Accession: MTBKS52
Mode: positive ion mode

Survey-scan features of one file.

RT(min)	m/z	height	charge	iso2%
17.62	670.612	4.1e1	-	-
17.62	687.651	3.9e1	-	-
17.62	742.699	3.3e1	-	-
17.62	598.538	3.2e1	-	-
17.62	385.299	2.6e1	-	-
17.62	754.701	2.2e1	-	-
17.62	719.724	1.9e1	-	-
17.63	554.576	5.1e1	-	-
17.63	671.617	4.9e1	-	-
17.63	495.476	1.6e1	-	-
17.64	722.686	4.9e1	-	-
17.64	560.526	4.6e1	-	-
17.64	577.546	4.6e1	-	-
17.64	522.499	3.6e1	-	-
17.64	537.516	3.1e1	-	-
17.64	772.723	2.5e1	-	-
17.64	380.345	1.4e1	-	-
17.65	679.667	5.2e1	-	-
17.65	639.562	3.2e1	-	-
17.65	496.482	3.0e1	-	-
17.65	445.325	2.4e1	-	-
17.65	483.467	1.5e1	-	-
17.66	655.616	4.9e1	-	-
17.66	714.671	4.7e1	-	-
17.66	686.632	4.3e1	-	-
17.66	691.702	3.4e1	-	-
17.66	528.551	2.4e1	-	-
17.66	509.477	2.3e1	-	-
17.66	542.571	2.1e1	-	-
17.66	548.522	4.9e1	-	-
17.66	710.683	4.2e1	-	-
17.66	599.536	3.8e1	-	-
17.66	721.645	3.8e1	-	-
17.66	701.660	3.7e1	-	-
17.66	573.513	3.3e1	-	-
17.66	242.930	2.2e1	-	-
17.66	492.452	1.9e1	-	-
17.66	514.542	1.9e1	-	-
17.66	799.779	1.4e1	-	-
17.67	521.478	2.7e1	-	-
